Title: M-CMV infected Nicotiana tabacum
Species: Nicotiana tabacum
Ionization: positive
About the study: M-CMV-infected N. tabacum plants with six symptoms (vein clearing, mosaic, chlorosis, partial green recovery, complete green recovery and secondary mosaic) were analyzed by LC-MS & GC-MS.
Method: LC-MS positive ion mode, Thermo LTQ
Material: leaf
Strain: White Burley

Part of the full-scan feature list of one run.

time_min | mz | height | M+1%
6.27 | 872.7 | 2.8e4 | -
6.27 | 637.6 | 2.5e4 | -
6.27 | 696.5 | 2.2e4 | -
6.27 | 796.5 | 1.5e4 | -
6.27 | 934.4 | 1.5e4 | -
6.27 | 468.2 | 1.5e4 | -
6.27 | 628.7 | 1.5e4 | -
6.27 | 896.6 | 1.5e4 | -
6.28 | 647.9 | 4.4e4 | -
6.28 | 636.5 | 3.2e4 | -
6.28 | 638.6 | 2.8e4 | -
6.28 | 820.8 | 1.9e4 | -
6.28 | 667.6 | 1.6e4 | -
6.28 | 865.7 | 1.5e4 | -
6.28 | 978.6 | 1.5e4 | -
6.28 | 712.1 | 1.4e4 | -
6.28 | 793.5 | 1.4e4 | -
6.28 | 954.0 | 3.2e4 | -
6.28 | 141.1 | 2.3e4 | -
6.28 | 385.5 | 2.1e4 | 41
6.29 | 903.4 | 4.7e4 | -
6.30 | 878.5 | 2.2e4 | -
6.30 | 877.7 | 1.7e4 | -
6.30 | 601.5 | 1.4e4 | -
6.30 | 376.2 | 1.3e4 | -
6.31 | 212.1 | 2.6e4 | -
6.31 | 616.1 | 1.8e4 | 58
6.32 | 204.1 | 5.6e4 | -
6.32 | 139.0 | 2.9e4 | -
6.33 | 200.9 | 6.3e4 | -
6.33 | 203.0 | 5.3e4 | -
6.33 | 202.0 | 3.7e4 | -
6.33 | 220.1 | 1.8e4 | -
6.33 | 218.1 | 1.8e4 | -
6.33 | 207.1 | 1.5e4 | -
6.34 | 324.4 | 1.4e4 | -
6.35 | 287.0 | 2.9e4 | -
6.35 | 305.1 | 2.7e4 | 32
6.36 | 295.2 | 4.6e4 | -
6.36 | 217.1 | 2.2e4 | -
